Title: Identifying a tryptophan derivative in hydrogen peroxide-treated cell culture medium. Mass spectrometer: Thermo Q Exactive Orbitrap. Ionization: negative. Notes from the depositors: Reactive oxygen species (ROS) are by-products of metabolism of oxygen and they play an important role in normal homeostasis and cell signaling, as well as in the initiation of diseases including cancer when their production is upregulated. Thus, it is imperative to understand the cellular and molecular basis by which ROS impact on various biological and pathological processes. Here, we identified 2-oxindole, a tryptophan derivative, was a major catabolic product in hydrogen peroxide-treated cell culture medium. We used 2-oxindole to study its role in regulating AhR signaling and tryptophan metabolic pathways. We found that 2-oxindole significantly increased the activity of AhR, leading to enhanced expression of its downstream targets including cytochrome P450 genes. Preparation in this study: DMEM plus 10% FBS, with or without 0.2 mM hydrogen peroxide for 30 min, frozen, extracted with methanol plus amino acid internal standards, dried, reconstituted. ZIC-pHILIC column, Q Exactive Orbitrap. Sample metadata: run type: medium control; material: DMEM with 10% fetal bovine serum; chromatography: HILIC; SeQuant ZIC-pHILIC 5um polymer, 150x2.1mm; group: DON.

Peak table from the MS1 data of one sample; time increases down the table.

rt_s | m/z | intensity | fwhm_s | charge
11 | 146.9650 | 8.5e4 | 19 | -
11 | 118.9172 | 6.6e4 | 7 | -
11 | 194.9052 | 6.4e4 | 13 | -
11 | 235.9533 | 4.1e4 | 138 | -
13 | 116.9274 | 2.1e5 | 13 | -
14 | 94.9630 | 2.9e4 | 17 | -
16 | 91.0052 | 4.2e4 | 40 | -
16 | 93.9998 | 2.9e4 | 14 | -
18 | 93.0178 | 1.0e5 | 24 | -
18 | 228.9315 | 7.6e4 | 134 | -
18 | 184.9672 | 4.7e4 | 54 | -
18 | 235.1701 | 4.0e4 | 71 | -
18 | 91.0056 | 3.5e4 | 17 | -
18 | 141.9228 | 3.5e4 | 148 | -
18 | 125.1078 | 3.0e4 | 11 | -
20 | 162.9592 | 1.4e5 | 134 | -
22 | 132.0291 | 7.2e4 | 11 | -
22 | 112.0141 | 2.7e4 | 31 | -
25 | 177.0410 | 7.3e4 | 38 | -
25 | 153.0408 | 5.7e4 | 22 | -
25 | 105.9806 | 3.8e4 | 10 | -
25 | 85.0396 | 3.5e4 | 133 | -
25 | 109.0602 | 3.4e4 | 26 | -
25 | 132.0831 | 3.0e4 | 77 | -
25 | 244.0839 | 2.7e4 | 10 | -
25 | 222.0628 | 2.6e4 | 74 | -
25 | 68.0243 | 2.5e4 | 11 | -
25 | 192.0965 | 2.5e4 | 11 | -
27 | 107.0549 | 9.4e4 | 26 | -
27 | 118.0036 | 2.2e4 | 18 | -
28 | 132.0297 | 3.4e4 | 10 | -
30 | 236.0787 | 2.3e4 | 19 | -
31 | 123.0301 | 7.8e4 | 66 | -
31 | 156.9421 | 3.4e4 | 29 | -
32 | 134.0588 | 1.2e5 | 66 | -
32 | 163.1119 | 2.2e4 | 7 | -
33 | 186.0858 | 2.4e4 | 27 | -
33 | 146.0480 | 2.3e4 | 23 | -
35 | 150.0493 | 4.1e4 | 67 | -
35 | 139.9745 | 3.1e4 | 83 | -
35 | 258.0997 | 2.3e4 | 9 | -
37 | 125.8988 | 3.0e4 | 53 | -
39 | 105.0585 | 7.4e4 | 24 | -
39 | 206.1042 | 3.6e4 | 32 | -
39 | 166.0807 | 2.9e4 | 31 | -
39 | 166.0726 | 2.8e4 | 26 | -
39 | 211.0813 | 2.5e4 | 33 | -
39 | 194.9052 | 2.5e4 | 22 | -
40 | 94.9626 | 3.1e4 | 118 | -
43 | 122.9665 | 8.5e4 | 128 | -
43 | 106.0996 | 4.8e4 | 22 | -
44 | 223.0734 | 1.1e5 | 70 | -
44 | 159.0303 | 1.1e5 | 37 | -
44 | 178.0726 | 1.0e5 | 120 | -
44 | 152.0820 | 8.6e4 | 162 | -
44 | 94.0036 | 8.5e4 | 40 | -
44 | 160.0701 | 7.6e4 | 34 | -
44 | 194.9392 | 4.4e4 | 134 | -
44 | 205.1090 | 4.4e4 | 42 | -
44 | 109.0190 | 4.3e4 | 38 | -
44 | 105.9808 | 3.9e4 | 7 | -
44 | 195.0881 | 3.9e4 | 71 | -
44 | 162.0412 | 3.5e4 | 73 | -
44 | 166.0977 | 3.0e4 | 136 | -
45 | 146.0350 | 1.9e5 | 144 | -
45 | 93.0084 | 1.7e5 | 37 | -
45 | 119.0240 | 1.7e5 | 10 | -
45 | 169.0511 | 1.6e5 | 42 | -
45 | 155.0354 | 1.5e5 | 10 | -
45 | 147.0303 | 1.1e5 | 35 | -
45 | 147.0554 | 8.0e4 | 15 | -
45 | 213.0777 | 7.4e4 | 15 | -
45 | 240.0888 | 7.0e4 | 14 | -
45 | 185.0462 | 5.8e4 | 34 | -
45 | 79.0290 | 5.7e4 | 14 | -
45 | 222.0781 | 5.4e4 | 10 | -
45 | 203.0569 | 5.3e4 | 10 | -
45 | 188.0822 | 5.0e4 | 32 | -
45 | 256.0952 | 4.8e4 | 62 | -
45 | 163.0696 | 4.6e4 | 84 | -
45 | 186.0666 | 4.3e4 | 45 | -
45 | 217.0727 | 4.1e4 | 15 | -
45 | 129.0448 | 3.9e4 | 17 | -
45 | 189.0411 | 3.2e4 | 74 | -
45 | 149.0476 | 3.1e4 | 13 | -
45 | 238.1090 | 2.6e4 | 33 | -
45 | 219.0996 | 2.4e4 | 18 | -
45 | 106.0796 | 2.3e4 | 10 | -
47 | 197.0827 | 7.6e4 | 35 | -
47 | 220.9359 | 3.0e4 | 116 | -
49 | 188.0571 | 2.5e5 | 70 | -
49 | 212.0937 | 2.5e5 | 144 | 1
49 | 164.0820 | 2.5e5 | 144 | -
49 | 148.0619 | 2.4e5 | 73 | -
49 | 201.0776 | 2.3e5 | 37 | -
49 | 151.0616 | 2.3e5 | 135 | -
49 | 173.0461 | 2.3e5 | 39 | -
49 | 133.0590 | 2.1e5 | 147 | -
49 | 135.0302 | 2.1e5 | 142 | -
49 | 183.0669 | 2.1e5 | 144 | -
49 | 199.0731 | 2.1e5 | 70 | -
49 | 146.0543 | 2.0e5 | 144 | -
49 | 137.0459 | 2.0e5 | 69 | -
49 | 243.0997 | 2.0e5 | 70 | 1
49 | 211.0733 | 1.9e5 | 162 | -
49 | 166.0613 | 1.8e5 | 140 | -
49 | 229.0840 | 1.8e5 | 141 | -
49 | 188.0935 | 1.8e5 | 73 | -
49 | 187.0730 | 1.8e5 | 70 | -
49 | 176.0821 | 1.8e5 | 71 | -
49 | 158.0714 | 1.8e5 | 144 | -
49 | 133.0397 | 1.7e5 | 38 | -
49 | 237.0891 | 1.6e5 | 142 | -
49 | 94.0400 | 1.6e5 | 10 | -
49 | 252.1002 | 1.6e5 | 138 | -
49 | 104.0244 | 1.6e5 | 129 | -
49 | 119.0352 | 1.6e5 | 30 | -
49 | 200.0572 | 1.5e5 | 32 | -
49 | 146.0462 | 1.5e5 | 10 | -
49 | 193.0724 | 1.5e5 | 13 | -
49 | 108.0322 | 1.4e5 | 141 | -
49 | 120.0193 | 1.3e5 | 73 | -
49 | 123.0665 | 1.3e5 | 143 | -
49 | 218.1043 | 1.3e5 | 71 | -
49 | 241.0841 | 1.2e5 | 28 | -
49 | 143.0353 | 1.2e5 | 35 | -
49 | 191.0567 | 1.2e5 | 63 | -
49 | 122.0713 | 1.2e5 | 144 | -
49 | 227.1047 | 1.2e5 | 73 | -
49 | 164.0569 | 1.2e5 | 142 | -
49 | 117.0447 | 1.1e5 | 34 | -
49 | 187.0811 | 1.0e5 | 145 | -
49 | 80.0243 | 1.0e5 | 188 | -
49 | 179.0569 | 1.0e5 | 18 | -
49 | 139.0615 | 9.7e4 | 146 | -
49 | 224.0938 | 9.4e4 | 63 | -
49 | 205.0725 | 9.2e4 | 142 | -
49 | 251.1049 | 9.0e4 | 70 | -
49 | 226.0842 | 8.9e4 | 50 | -
49 | 158.0350 | 8.9e4 | 15 | -
49 | 257.1155 | 8.7e4 | 67 | -
49 | 180.0771 | 8.6e4 | 73 | -
49 | 266.1160 | 8.6e4 | 70 | -
49 | 240.1000 | 8.1e4 | 70 | -
49 | 231.0996 | 8.0e4 | 69 | -
49 | 126.0662 | 7.6e4 | 35 | -
49 | 197.0575 | 7.5e4 | 123 | -
49 | 119.0433 | 7.2e4 | 7 | -
49 | 267.1001 | 6.9e4 | 19 | -
49 | 181.0723 | 6.9e4 | 59 | -
49 | 131.0433 | 6.6e4 | 182 | -
49 | 174.0413 | 6.6e4 | 134 | -
49 | 220.0835 | 6.6e4 | 19 | -
49 | 270.1110 | 6.5e4 | 60 | -
49 | 250.0845 | 6.4e4 | 14 | -
49 | 185.0573 | 6.3e4 | 10 | -
49 | 132.0305 | 6.2e4 | 10 | -
49 | 264.1004 | 6.2e4 | 69 | -
49 | 93.0447 | 6.1e4 | 34 | -
49 | 199.0812 | 6.1e4 | 37 | -
49 | 253.0842 | 6.0e4 | 10 | -
49 | 84.0444 | 6.0e4 | 127 | -
49 | 278.1160 | 5.9e4 | 15 | -
49 | 190.0808 | 5.8e4 | 38 | -
49 | 96.0444 | 5.7e4 | 74 | -
49 | 253.1206 | 5.5e4 | 43 | -
49 | 218.0679 | 5.5e4 | 74 | -
49 | 143.0816 | 5.4e4 | 15 | -
49 | 228.1000 | 5.0e4 | 37 | -
49 | 131.0604 | 5.0e4 | 35 | -
49 | 227.0683 | 4.9e4 | 69 | -
49 | 141.0197 | 4.8e4 | 26 | -
49 | 153.0772 | 4.8e4 | 37 | -
49 | 83.0433 | 4.6e4 | 93 | -
49 | 230.0681 | 4.4e4 | 21 | -
49 | 268.0953 | 4.4e4 | 62 | -
49 | 254.1159 | 4.3e4 | 50 | -
49 | 125.0458 | 4.2e4 | 38 | -
49 | 192.0772 | 4.1e4 | 39 | -
49 | 190.0615 | 4.0e4 | 39 | -
49 | 217.0920 | 4.0e4 | 39 | -
49 | 235.0735 | 4.0e4 | 30 | -
49 | 191.0761 | 3.8e4 | 139 | -
49 | 208.0623 | 3.8e4 | 31 | -
49 | 273.1107 | 3.7e4 | 22 | -
49 | 244.0839 | 3.7e4 | 11 | -
49 | 281.1158 | 3.6e4 | 18 | -
49 | 244.1201 | 3.6e4 | 37 | -
49 | 144.0192 | 3.5e4 | 13 | -
49 | 137.0822 | 3.4e4 | 11 | -
49 | 242.1158 | 3.4e4 | 40 | -
49 | 305.1271 | 3.4e4 | 54 | -
49 | 239.0685 | 3.4e4 | 30 | -
49 | 203.1045 | 3.4e4 | 137 | -
49 | 276.1003 | 3.2e4 | 51 | -
49 | 256.1203 | 3.2e4 | 26 | -
49 | 185.0700 | 3.1e4 | 56 | -
49 | 221.1040 | 3.1e4 | 92 | -
49 | 182.0927 | 3.0e4 | 77 | -
49 | 215.0763 | 2.9e4 | 28 | -
